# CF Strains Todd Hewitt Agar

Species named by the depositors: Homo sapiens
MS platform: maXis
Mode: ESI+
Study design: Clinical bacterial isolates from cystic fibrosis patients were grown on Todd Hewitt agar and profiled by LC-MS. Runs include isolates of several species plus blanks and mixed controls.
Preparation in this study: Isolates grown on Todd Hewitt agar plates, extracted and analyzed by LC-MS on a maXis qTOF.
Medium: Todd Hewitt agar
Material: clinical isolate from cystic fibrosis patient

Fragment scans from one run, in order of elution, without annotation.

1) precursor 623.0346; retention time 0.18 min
199.1782 [35%], 354.9516 [35%], 405.9428 [33%], 413.9823 [37%], 475.9860 [25%], 477.9942 [53%], 540.0125 [43%], 558.0251 [24%], 559.0158 [22%], 623.0301 [100%]

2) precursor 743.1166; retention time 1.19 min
103.0511 [10%], 105.0688 [19%], 122.0971 [49%], 156.0794 [15%], 210.0478 [8%], 227.0786 [11%], 291.1433 [10%], 294.1325 [13%], 297.0376 [8%], 297.1404 [13%],
336.1249 [9%], 341.0485 [9%], 367.1625 [9%], 384.0752 [12%], 415.1374 [9%], 432.1580 [9%], 452.2856 [12%], 460.8488 [10%], 480.1789 [13%], 480.8980 [10%],
501.1114 [10%], 510.2173 [9%], 533.4897 [10%], 555.8977 [9%], 574.5753 [13%], 586.0156 [9%], 596.1747 [13%], 614.8953 [12%], 617.0267 [9%], 621.8804 [10%],
622.0277 [100%], 622.0988 [12%], 623.0347 [21%], 624.0607 [9%], 628.1274 [10%], 634.1955 [10%]

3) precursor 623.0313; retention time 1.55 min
82.0645 [27%], 173.0289 [23%], 198.0847 [27%], 233.0028 [25%], 241.0888 [25%], 249.0868 [21%], 259.0901 [26%], 288.9254 [19%], 289.9834 [34%], 292.1036 [29%],
308.9400 [24%], 331.9461 [27%], 334.0828 [28%], 376.2143 [20%], 393.9753 [24%], 397.0426 [29%], 399.1686 [26%], 405.1525 [28%], 415.1783 [26%], 457.0195 [22%],
465.5458 [27%], 474.1855 [19%], 475.9817 [23%], 477.9934 [21%], 484.9293 [24%], 488.2225 [21%], 498.9102 [26%], 518.0052 [23%], 519.9933 [20%], 533.2318 [19%],
540.0085 [100%], 541.0318 [25%], 566.0480 [21%], 568.2684 [23%], 603.0178 [24%], 623.0271 [53%]

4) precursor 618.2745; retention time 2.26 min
128.0705 [66%], 147.0810 [47%], 171.1153 [64%], 174.0874 [48%], 190.0133 [54%], 200.0654 [59%], 211.0662 [53%], 214.0892 [51%], 216.0892 [52%], 217.0781 [100%],
225.1268 [52%], 229.1414 [51%], 261.1234 [54%], 262.9867 [75%], 302.9877 [61%], 321.1808 [47%], 330.1528 [54%], 336.9529 [56%], 344.1726 [54%], 346.0783 [75%],
353.1629 [48%], 369.2493 [58%], 396.6633 [47%], 417.1369 [47%], 433.9827 [53%], 434.9854 [51%], 435.0891 [46%], 450.3642 [61%], 481.2034 [58%], 493.1203 [55%],
504.2361 [46%], 507.5985 [51%], 515.5344 [51%], 518.2507 [46%], 524.2034 [48%], 540.0026 [90%]

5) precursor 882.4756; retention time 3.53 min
183.1519 [10%], 229.1552 [6%], 244.1279 [7%], 278.1523 [11%], 296.1606 [14%], 322.1741 [8%], 339.2013 [14%], 379.2018 [6%], 391.2325 [6%], 419.2313 [5%],
427.2505 [5%], 439.2894 [6%], 490.3062 [5%], 491.2447 [5%], 491.2797 [8%], 516.2883 [6%], 540.3434 [6%], 544.2797 [75%], 545.2831 [24%], 546.2775 [13%],
560.2694 [11%], 589.3289 [6%], 599.3188 [14%], 617.3299 [10%], 656.3652 [11%], 657.3662 [11%], 698.3909 [11%], 698.5155 [6%], 699.3902 [9%], 716.4047 [11%],
717.3846 [7%], 733.4307 [6%], 864.4623 [19%], 865.4648 [7%], 866.4645 [8%], 882.4756 [100%]

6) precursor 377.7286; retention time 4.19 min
84.0830 [11%], 110.0682 [14%], 111.0297 [9%], 120.0778 [10%], 121.0491 [10%], 127.0892 [10%], 136.0757 [18%], 147.1074 [9%], 169.1355 [17%], 170.1466 [9%],
171.1494 [17%], 184.1356 [17%], 192.8958 [9%], 194.0904 [10%], 195.1147 [11%], 197.1273 [100%], 198.1245 [15%], 222.7467 [11%], 223.1920 [10%], 228.1012 [10%],
229.1543 [23%], 248.1459 [9%], 255.1411 [9%], 263.1335 [12%], 265.1638 [9%], 294.1848 [34%], 296.1975 [79%], 297.1900 [13%], 314.1158 [10%], 323.1966 [9%],
340.1752 [9%], 349.6522 [9%], 351.6736 [9%], 360.1877 [13%], 365.2585 [12%], 367.2652 [13%]

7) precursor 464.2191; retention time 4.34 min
86.0979 [25%], 107.0464 [11%], 115.0903 [10%], 120.0825 [10%], 124.0843 [11%], 136.0780 [16%], 138.0206 [10%], 141.1040 [12%], 151.0251 [11%], 155.0817 [15%],
186.1289 [10%], 221.0861 [10%], 250.1504 [12%], 264.1168 [11%], 268.2032 [11%], 275.1528 [11%], 319.9037 [11%], 327.0400 [11%], 334.1606 [10%], 336.3409 [10%],
348.1568 [11%], 361.6572 [9%], 390.1661 [10%], 399.1664 [10%], 407.6767 [100%], 408.1784 [57%], 408.6830 [10%], 409.1840 [24%], 416.1882 [10%], 416.6744 [10%],
418.0152 [12%], 430.8790 [13%], 433.6565 [11%], 441.2160 [10%], 447.2907 [13%], 464.2191 [52%]

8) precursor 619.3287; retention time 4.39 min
86.1022 [29%], 97.9874 [24%], 101.0353 [26%], 102.0348 [23%], 104.0548 [27%], 116.0708 [42%], 161.8923 [22%], 187.0654 [26%], 197.1271 [32%], 229.1504 [100%],
230.1512 [24%], 244.0871 [23%], 245.1218 [56%], 246.1467 [35%], 250.1621 [23%], 267.1787 [22%], 281.1474 [23%], 283.1540 [27%], 359.1213 [39%], 362.1641 [33%],
366.1777 [26%], 366.8856 [26%], 376.1775 [23%], 397.7103 [23%], 405.2184 [24%], 410.9732 [25%], 417.2354 [25%], 440.2534 [25%], 467.2309 [27%], 468.2972 [24%],
506.2481 [28%], 545.2643 [24%], 553.3011 [23%], 556.2369 [25%], 585.9307 [25%], 606.3142 [23%]

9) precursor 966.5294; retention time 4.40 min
185.1645 [5%], 221.8847 [4%], 360.1921 [100%], 361.1950 [23%], 508.1922 [5%], 508.2797 [14%], 549.3118 [5%], 607.3403 [10%], 608.3543 [14%], 609.4142 [4%],
736.8379 [4%], 785.9086 [4%], 793.4000 [5%], 962.5131 [4%], 963.5091 [5%]

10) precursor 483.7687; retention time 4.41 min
54.9422 [12%], 123.0434 [12%], 127.0895 [12%], 133.0587 [13%], 136.0703 [15%], 143.1254 [13%], 183.7794 [12%], 188.1460 [22%], 191.1003 [12%], 193.0978 [15%],
197.0957 [12%], 197.1262 [29%], 215.1394 [100%], 216.1295 [14%], 225.1211 [12%], 233.1645 [12%], 245.1632 [19%], 249.1473 [13%], 253.1324 [12%], 261.1430 [12%],
263.1387 [48%], 273.1578 [61%], 278.1946 [12%], 292.1288 [12%], 293.1269 [14%], 296.1997 [14%], 297.1958 [12%], 333.1363 [12%], 357.1691 [13%], 360.1914 [37%],
374.2071 [52%], 381.2023 [21%], 388.2223 [13%], 395.2687 [22%], 409.2075 [31%], 441.2316 [12%]

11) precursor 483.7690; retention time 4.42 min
121.0625 [18%], 122.0993 [17%], 126.1299 [24%], 129.1009 [18%], 140.0700 [33%], 145.1301 [19%], 155.0804 [30%], 188.1421 [29%], 197.1257 [29%], 214.9660 [17%],
215.1400 [100%], 229.1351 [39%], 229.1604 [19%], 235.0534 [19%], 240.7966 [17%], 245.1671 [49%], 257.1278 [33%], 259.0560 [19%], 263.1374 [59%], 264.0585 [18%],
273.1605 [82%], 296.1992 [33%], 310.1436 [38%], 311.1241 [18%], 335.0404 [17%], 337.2345 [18%], 354.1766 [18%], 360.1893 [79%], 361.1544 [18%], 361.1893 [17%],
374.2097 [47%], 381.2153 [42%], 393.2516 [52%], 395.2668 [38%], 409.2035 [35%], 409.2680 [19%]

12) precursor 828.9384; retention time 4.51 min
200.1446 [36%], 208.0991 [23%], 227.1028 [28%], 230.1137 [31%], 233.1642 [28%], 244.1248 [39%], 263.1318 [31%], 300.1949 [23%], 311.1671 [24%], 331.1550 [31%],
332.1606 [39%], 344.1824 [65%], 345.1844 [30%], 360.1895 [53%], 361.1463 [25%], 373.1561 [24%], 376.2576 [24%], 405.2295 [25%], 468.2445 [24%], 507.2852 [29%],
508.2662 [35%], 527.2802 [24%], 576.3402 [23%], 577.3362 [25%], 624.3589 [42%], 625.4033 [27%], 626.3578 [37%], 632.7350 [23%], 638.5439 [23%], 650.3629 [23%],
717.3312 [23%], 725.4175 [94%], 726.4191 [35%], 728.4297 [34%], 764.4169 [37%], 828.9374 [100%]

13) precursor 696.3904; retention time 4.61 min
126.0672 [13%], 155.1131 [16%], 159.0939 [11%], 169.1317 [12%], 196.7806 [11%], 200.1375 [50%], 209.0522 [14%], 227.1655 [11%], 228.0953 [11%], 228.1370 [32%],
242.7930 [10%], 245.1118 [100%], 270.1987 [11%], 319.0644 [11%], 331.3132 [12%], 343.2180 [10%], 355.1681 [10%], 368.1982 [17%], 373.1800 [13%], 374.2242 [11%],
374.9437 [11%], 394.9705 [11%], 409.1646 [12%], 413.2648 [11%], 443.2542 [14%], 486.1393 [11%], 493.2747 [12%], 555.3359 [15%], 564.9665 [11%], 573.8418 [11%],
583.3207 [34%], 584.3281 [18%], 585.3254 [13%], 679.8760 [12%], 682.3843 [24%], 694.3151 [16%]

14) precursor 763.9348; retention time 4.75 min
126.0541 [5%], 185.1296 [5%], 189.1215 [5%], 201.1132 [7%], 211.1408 [8%], 229.1446 [5%], 263.1345 [8%], 292.1299 [6%], 338.9894 [6%], 344.1819 [7%],
360.1921 [100%], 361.1952 [25%], 362.2061 [10%], 380.3531 [5%], 396.2725 [5%], 409.3547 [7%], 412.2275 [5%], 420.8123 [6%], 425.2690 [5%], 441.3031 [7%],
459.2589 [14%], 489.3104 [7%], 508.2777 [6%], 554.7330 [5%], 562.2639 [6%], 569.2952 [6%], 583.3237 [7%], 607.3322 [7%], 609.3198 [5%], 620.3415 [5%],
669.8387 [6%], 707.3898 [10%], 707.9019 [5%], 708.9133 [6%], 760.3896 [5%], 763.9313 [13%]

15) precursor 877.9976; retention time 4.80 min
120.0779 [11%], 126.0739 [13%], 133.0608 [12%], 175.0356 [13%], 228.1345 [13%], 244.9445 [12%], 280.2073 [12%], 299.9022 [13%], 332.0411 [17%], 334.1709 [11%],
360.1746 [12%], 361.1841 [11%], 370.9627 [15%], 376.2170 [16%], 407.0283 [11%], 410.1586 [14%], 417.3075 [13%], 441.0934 [13%], 449.1586 [16%], 455.2502 [11%],
473.2770 [100%], 474.2818 [22%], 475.2760 [11%], 523.8095 [15%], 565.3686 [11%], 572.3423 [14%], 628.7759 [12%], 687.9971 [11%], 751.4299 [12%], 763.9420 [21%],
764.4437 [21%], 764.9339 [12%], 801.4658 [11%], 812.4268 [13%], 820.6693 [15%], 864.4685 [12%]

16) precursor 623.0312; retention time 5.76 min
102.0917 [62%], 121.0910 [61%], 133.0656 [83%], 163.0755 [92%], 224.8916 [60%], 236.9927 [69%], 246.9963 [61%], 258.9727 [70%], 290.0528 [91%], 291.0490 [68%],
334.8257 [64%], 356.3949 [64%], 374.0557 [78%], 388.0954 [56%], 403.9345 [62%], 410.3927 [64%], 413.8391 [80%], 428.9580 [58%], 453.0013 [55%], 460.9352 [61%],
475.9896 [68%], 488.9538 [64%], 506.9859 [87%], 523.2598 [83%], 530.8265 [65%], 538.0970 [58%], 538.9597 [61%], 540.0051 [84%], 540.0864 [92%], 540.9954 [62%],
558.0124 [66%], 593.2624 [77%], 619.3875 [71%], 620.3656 [71%], 621.4241 [100%], 623.0343 [88%]

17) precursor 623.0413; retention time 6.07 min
119.0908 [90%], 131.0026 [77%], 141.0706 [69%], 146.9724 [73%], 157.1241 [59%], 237.1635 [60%], 241.1478 [54%], 246.9145 [63%], 248.0309 [77%], 278.9738 [100%],
323.3073 [59%], 339.1346 [55%], 349.9496 [63%], 352.7966 [62%], 380.8482 [72%], 387.1786 [63%], 394.2160 [56%], 400.1031 [87%], 402.9991 [59%], 409.2166 [63%],
413.0094 [68%], 415.0319 [55%], 416.9335 [59%], 429.1134 [69%], 437.1977 [56%], 462.2495 [64%], 463.0362 [73%], 465.1604 [56%], 475.9843 [85%], 477.9814 [64%],
484.9168 [64%], 505.2494 [73%], 539.9914 [59%], 620.4019 [69%], 621.2209 [63%], 623.0367 [77%]

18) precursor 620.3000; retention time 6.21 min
99.0823 [35%], 99.1258 [33%], 109.1005 [40%], 139.1387 [37%], 177.1166 [42%], 203.1191 [35%], 204.9791 [35%], 215.1374 [29%], 242.9974 [40%], 268.9745 [51%],
279.9309 [33%], 283.0393 [29%], 325.2784 [100%], 326.2737 [49%], 333.9452 [34%], 334.9522 [32%], 344.1355 [35%], 359.1803 [29%], 362.2423 [31%], 366.7130 [41%],
368.1229 [31%], 370.9508 [45%], 393.0446 [33%], 397.9429 [34%], 399.1096 [44%], 404.7690 [30%], 413.2640 [41%], 415.9599 [35%], 437.1929 [54%], 479.0686 [31%],
523.1857 [29%], 531.1367 [31%], 539.0461 [33%], 539.9971 [97%], 558.0131 [29%], 575.1852 [29%]

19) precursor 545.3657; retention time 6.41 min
120.0688 [11%], 135.0027 [15%], 139.1079 [10%], 156.0764 [9%], 172.9398 [16%], 179.1033 [13%], 194.9993 [16%], 221.0316 [14%], 240.9866 [11%], 245.0245 [9%],
246.9857 [11%], 247.2794 [13%], 263.1695 [13%], 273.1664 [10%], 274.8150 [12%], 274.8974 [13%], 279.9002 [14%], 293.1200 [9%], 324.8453 [10%], 330.1950 [12%],
378.0128 [9%], 378.1906 [10%], 392.0077 [11%], 396.8956 [10%], 422.9084 [14%], 423.1742 [13%], 432.5122 [11%], 449.7596 [12%], 451.2152 [12%], 454.8795 [12%],
460.9243 [11%], 461.2103 [12%], 463.2062 [12%], 485.0863 [13%], 503.3266 [15%], 545.3625 [100%]

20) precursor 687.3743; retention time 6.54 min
65.9098 [8%], 102.0787 [7%], 106.9662 [9%], 149.0596 [7%], 188.1053 [8%], 191.1246 [10%], 195.0047 [8%], 212.1273 [12%], 282.7351 [8%], 285.1369 [9%],
299.0591 [8%], 319.1885 [9%], 323.1609 [15%], 335.1562 [31%], 339.2812 [11%], 344.9141 [8%], 349.0078 [11%], 350.0018 [8%], 353.1617 [26%], 355.1717 [9%],
380.2124 [7%], 409.1880 [100%], 410.1924 [26%], 410.2375 [9%], 411.1892 [15%], 413.7856 [6%], 428.1587 [9%], 473.2257 [7%], 539.2539 [7%], 595.3283 [11%],
595.4808 [8%], 597.3402 [7%], 601.8478 [7%], 611.2823 [7%], 685.4255 [9%], 685.5114 [8%]

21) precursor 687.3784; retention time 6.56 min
97.0693 [11%], 109.0612 [14%], 111.1178 [13%], 184.0731 [11%], 222.0237 [14%], 269.0433 [14%], 312.8877 [11%], 317.1356 [21%], 317.1924 [12%], 323.7547 [10%],
335.1556 [40%], 336.1507 [23%], 337.1063 [12%], 339.2931 [10%], 349.0045 [38%], 353.1613 [31%], 356.3794 [11%], 408.1761 [13%], 408.3891 [10%], 409.1912 [100%],
409.2455 [12%], 410.1992 [26%], 412.4567 [10%], 459.1693 [13%], 470.2167 [13%], 537.0270 [9%], 545.5045 [13%], 546.9773 [12%], 593.2955 [11%], 597.3602 [12%],
599.1934 [11%], 600.0403 [11%], 610.1382 [10%], 629.0351 [10%], 636.9725 [11%], 685.0177 [10%]

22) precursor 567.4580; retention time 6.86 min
89.0825 [7%], 174.0456 [6%], 180.9017 [5%], 181.9085 [7%], 195.0447 [5%], 205.1475 [9%], 220.2206 [6%], 229.0363 [5%], 233.0734 [5%], 251.0039 [8%],
256.1428 [4%], 257.2416 [5%], 293.2106 [7%], 295.2231 [100%], 296.2313 [35%], 297.2043 [6%], 297.2317 [5%], 298.2660 [10%], 299.1180 [7%], 309.1717 [6%],
311.1870 [9%], 312.1992 [6%], 313.1799 [7%], 313.2208 [6%], 323.1400 [6%], 323.2365 [5%], 331.2449 [9%], 333.2342 [5%], 393.1487 [5%], 415.1786 [6%],
426.3514 [4%], 457.2080 [4%], 459.0419 [6%], 464.2614 [7%], 531.2156 [6%], 564.2162 [5%]

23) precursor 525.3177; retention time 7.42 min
46.9992 [13%], 95.0850 [14%], 97.0686 [13%], 97.0980 [12%], 98.9836 [10%], 109.1047 [13%], 121.0976 [22%], 137.1368 [13%], 149.1304 [23%], 153.1285 [11%],
173.0244 [14%], 181.1587 [11%], 185.0781 [11%], 186.9081 [12%], 223.1481 [10%], 234.8828 [13%], 236.8796 [11%], 249.1537 [15%], 251.1219 [10%], 259.0688 [13%],
271.0005 [10%], 283.8869 [13%], 301.1411 [18%], 343.2390 [11%], 351.3168 [10%], 353.3036 [100%], 354.3185 [17%], 355.0715 [10%], 359.0909 [12%], 383.1106 [12%],
389.2870 [14%], 395.0543 [10%], 413.2693 [13%], 465.3247 [11%], 467.2091 [13%], 509.3388 [13%]

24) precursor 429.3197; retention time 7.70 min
102.0648 [9%], 144.0496 [6%], 179.1440 [7%], 191.1030 [4%], 202.1094 [8%], 240.1553 [6%], 255.1607 [4%], 262.1334 [5%], 268.9849 [10%], 273.1743 [5%],
275.0503 [8%], 278.0620 [10%], 324.3240 [12%], 325.3415 [8%], 325.8724 [10%], 326.3355 [8%], 333.0021 [7%], 334.9966 [7%], 353.2455 [5%], 371.1539 [8%],
371.1929 [4%], 373.1526 [4%], 374.3401 [6%], 416.1960 [5%], 427.1974 [4%], 427.3495 [4%], 429.3206 [100%]

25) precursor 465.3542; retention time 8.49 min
102.0900 [14%], 105.0403 [9%], 106.9436 [7%], 118.0649 [7%], 132.1017 [9%], 142.9160 [8%], 182.9769 [9%], 184.9479 [12%], 187.9446 [5%], 187.9745 [10%],
211.0257 [7%], 220.0139 [6%], 224.1227 [6%], 242.9510 [6%], 266.0192 [5%], 293.1584 [7%], 311.2910 [21%], 320.2729 [7%], 328.3205 [6%], 331.2119 [7%],
341.2395 [6%], 341.6766 [6%], 342.3237 [5%], 353.2330 [6%], 354.2209 [5%], 355.0857 [5%], 359.2785 [5%], 368.1385 [6%], 368.3475 [5%], 368.3626 [4%],
368.3730 [9%], 386.1820 [7%], 463.3029 [5%], 465.3541 [100%]

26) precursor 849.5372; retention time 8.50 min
159.0714 [9%], 175.1512 [6%], 184.0703 [5%], 191.9886 [10%], 254.1420 [7%], 275.9640 [7%], 299.2500 [6%], 300.2533 [7%], 323.1003 [6%], 331.2807 [6%],
348.7906 [6%], 350.2549 [6%], 351.7558 [8%], 353.2757 [10%], 370.2507 [10%], 375.8989 [6%], 446.3106 [7%], 449.9803 [6%], 465.3515 [10%], 497.2830 [6%],
513.3295 [8%], 513.5908 [7%], 517.0882 [7%], 518.1375 [6%], 519.2599 [100%], 519.3516 [7%], 520.2635 [43%], 520.3464 [8%], 535.2914 [6%], 558.4882 [6%],
576.5213 [8%], 619.9586 [6%], 663.6053 [7%], 691.9287 [6%], 714.5118 [6%], 846.6868 [7%]

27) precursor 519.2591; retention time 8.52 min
97.0624 [8%], 127.0756 [10%], 131.0935 [10%], 145.0650 [10%], 147.1145 [9%], 157.0941 [8%], 171.1072 [12%], 197.1347 [8%], 251.0486 [8%], 252.0449 [8%],
283.2583 [10%], 286.1647 [11%], 286.9892 [9%], 307.1078 [22%], 308.1250 [9%], 322.0073 [7%], 341.3015 [7%], 345.2162 [7%], 363.1696 [19%], 363.1999 [9%],
364.1768 [10%], 404.1930 [10%], 405.2568 [10%], 405.7852 [7%], 406.2739 [11%], 409.2002 [8%], 420.2969 [9%], 428.0431 [8%], 431.0054 [7%], 492.3252 [7%],
515.7639 [9%], 516.3489 [8%], 517.1544 [9%], 517.2864 [7%], 517.3405 [8%], 519.2589 [100%]

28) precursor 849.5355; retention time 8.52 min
95.0750 [11%], 184.0700 [13%], 190.9733 [13%], 203.1218 [11%], 222.1477 [12%], 262.1874 [12%], 269.1080 [14%], 274.9639 [11%], 299.2535 [10%], 318.2088 [10%],
324.1906 [11%], 345.0873 [12%], 353.2690 [13%], 364.7587 [10%], 373.2668 [9%], 383.1949 [10%], 384.1878 [10%], 427.2784 [12%], 438.3163 [10%], 460.2468 [10%],
465.3604 [15%], 466.3356 [12%], 466.3700 [10%], 485.1354 [14%], 487.2482 [12%], 518.0508 [9%], 518.9969 [10%], 519.2576 [100%], 520.2629 [45%], 520.3246 [13%],
521.1276 [12%], 521.2670 [11%], 521.3954 [10%], 522.3354 [10%], 648.4366 [10%], 792.5746 [9%]

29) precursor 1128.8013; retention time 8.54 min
135.0031 [5%], 259.1191 [5%], 323.1749 [4%], 350.9765 [4%], 365.8225 [4%], 375.7481 [4%], 379.0152 [7%], 416.9251 [4%], 455.1136 [5%], 460.9977 [5%],
463.3739 [4%], 465.3543 [100%], 465.4319 [4%], 466.3545 [47%], 467.3531 [13%], 467.4002 [5%], 477.3033 [4%], 545.3036 [6%], 545.3874 [4%], 679.4180 [7%],
793.0111 [4%]

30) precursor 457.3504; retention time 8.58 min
111.0824 [10%], 147.0789 [8%], 162.0466 [10%], 176.0737 [8%], 203.0659 [7%], 274.1381 [7%], 313.2752 [7%], 341.1008 [7%], 344.6862 [8%], 371.1664 [10%],
376.2468 [8%], 376.7019 [10%], 386.3665 [9%], 394.3474 [9%], 395.3824 [9%], 417.2108 [7%], 455.3231 [6%], 457.3488 [100%]
